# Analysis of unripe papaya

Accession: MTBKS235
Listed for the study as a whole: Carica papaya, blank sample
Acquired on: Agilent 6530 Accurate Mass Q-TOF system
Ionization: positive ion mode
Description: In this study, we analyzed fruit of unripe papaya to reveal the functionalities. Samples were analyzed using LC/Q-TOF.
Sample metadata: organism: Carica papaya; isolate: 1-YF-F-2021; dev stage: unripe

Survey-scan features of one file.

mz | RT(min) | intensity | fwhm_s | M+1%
163.130 | 25.47 | 1.9e3 | 27 | -
249.205 | 25.51 | 1.2e3 | 5 | -
113.963 | 25.53 | 1.5e3 | 36 | -
249.206 | 25.56 | 1.5e3 | 5 | -
87.925 | 25.56 | 1.4e3 | 8 | -
249.203 | 25.57 | 1.3e3 | 3 | -
109.944 | 25.62 | 1.4e3 | 9 | -
131.930 | 25.65 | 1.5e3 | 17 | -
924.014 | 25.68 | 2.6e3 | 21 | -
182.974 | 25.74 | 1.4e3 | 4 | -
103.956 | 25.75 | 1.5e3 | 28 | -
924.015 | 25.76 | 2.2e3 | 8 | -
288.286 | 25.77 | 1.8e3 | 3 | -
288.290 | 25.78 | 1.8e3 | 5 | -
140.957 | 25.80 | 1.8e3 | 17 | -
408.306 | 25.82 | 1.4e3 | 10 | -
267.195 | 25.82 | 1.3e3 | 5 | -
163.130 | 25.83 | 1.9e3 | 8 | -
111.984 | 25.87 | 1.4e3 | 25 | -
87.925 | 25.87 | 1.2e3 | 5 | -
694.141 | 25.89 | 1.3e3 | 12 | -
131.932 | 25.89 | 1.2e3 | 3 | -
140.958 | 25.90 | 1.8e3 | 11 | -
217.107 | 25.91 | 2.8e3 | 35 | -
182.974 | 25.92 | 1.7e3 | 4 | -
408.308 | 25.92 | 1.4e3 | 4 | -
694.137 | 25.93 | 1.3e3 | 3 | -
182.978 | 25.97 | 1.6e3 | 5 | -
163.130 | 25.97 | 1.9e3 | 18 | -
59.054 | 25.98 | 1.4e3 | 13 | -
924.014 | 26.04 | 2.4e3 | 13 | -
182.979 | 26.05 | 1.7e3 | 3 | -
694.140 | 26.06 | 1.5e3 | 6 | -
228.196 | 26.09 | 1.5e3 | 9 | -
182.977 | 26.10 | 1.7e3 | 5 | -
694.140 | 26.10 | 1.3e3 | 21 | -
140.954 | 26.11 | 1.5e3 | 2 | -
124.963 | 26.11 | 1.2e3 | 28 | -
408.307 | 26.12 | 1.4e3 | 21 | -
924.014 | 26.15 | 2.7e3 | 21 | -
130.157 | 26.16 | 1.4e3 | 3 | -
267.124 | 26.18 | 2.0e3 | 5 | -
140.960 | 26.19 | 1.6e3 | 5 | -
425.135 | 26.20 | 2.6e3 | 5 | -
105.070 | 26.21 | 2.7e3 | 5 | -
228.194 | 26.22 | 1.6e3 | 5 | -
140.958 | 26.25 | 1.8e3 | 20 | -
109.944 | 26.26 | 1.5e3 | 19 | -
158.966 | 26.28 | 2.7e3 | 3 | -
214.252 | 26.29 | 1.3e3 | 9 | -
228.194 | 26.32 | 1.7e3 | 5 | -
228.198 | 26.33 | 1.3e3 | 3 | -
182.978 | 26.34 | 1.6e3 | 5 | -
172.169 | 26.36 | 2.0e3 | 6 | -
228.195 | 26.38 | 1.7e3 | 14 | -
59.057 | 26.38 | 1.4e3 | 12 | -
113.963 | 26.41 | 1.4e3 | 7 | -
228.197 | 26.42 | 1.3e3 | 2 | -
59.058 | 26.43 | 1.4e3 | 2 | -
158.970 | 26.43 | 2.8e3 | 2 | -
217.107 | 26.46 | 3.0e3 | 36 | -
924.015 | 26.49 | 2.4e3 | 12 | -
59.056 | 26.51 | 1.3e3 | 4 | -
182.979 | 26.54 | 1.6e3 | 2 | -
182.972 | 26.55 | 1.2e3 | 3 | -
140.957 | 26.58 | 1.6e3 | 8 | -
113.963 | 26.58 | 1.3e3 | 13 | -
217.107 | 26.61 | 2.8e3 | 6 | -
408.308 | 26.61 | 1.3e3 | 6 | -
59.056 | 26.61 | 1.3e3 | 5 | -
163.131 | 26.64 | 2.0e3 | 36 | -
387.179 | 26.64 | 1.5e3 | 5 | -
98.962 | 26.64 | 1.3e3 | 3 | -
228.195 | 26.68 | 1.7e3 | 6 | -
59.053 | 26.68 | 1.5e3 | 5 | -
408.306 | 26.70 | 1.3e3 | 4 | -
694.140 | 26.72 | 1.3e3 | 16 | -
140.958 | 26.73 | 1.7e3 | 22 | -
265.104 | 26.77 | 2.2e3 | 7 | -
124.961 | 26.77 | 1.2e3 | 3 | -
330.263 | 26.82 | 2.1e3 | 5 | -
59.056 | 26.82 | 1.3e3 | 5 | -
131.930 | 26.83 | 1.6e3 | 63 | -
182.975 | 26.84 | 1.7e3 | 6 | -
87.925 | 26.85 | 1.3e3 | 36 | -
228.195 | 26.86 | 1.7e3 | 10 | -
182.971 | 26.87 | 1.5e3 | 3 | -
261.110 | 26.89 | 3.0e3 | 12 | -
182.977 | 26.92 | 1.8e3 | 10 | -
163.130 | 26.94 | 1.9e3 | 8 | -
182.974 | 26.95 | 1.6e3 | 2 | -
59.057 | 26.97 | 1.4e3 | 15 | -
408.308 | 26.99 | 1.3e3 | 13 | -
111.984 | 27.02 | 1.3e3 | 7 | -
130.159 | 27.04 | 1.2e3 | 60 | -
694.141 | 27.05 | 1.4e3 | 21 | -
223.095 | 27.06 | 2.5e3 | 4 | -
182.973 | 27.06 | 1.4e3 | 2 | -
924.014 | 27.08 | 2.6e3 | 21 | -
140.957 | 27.10 | 1.8e3 | 6 | -
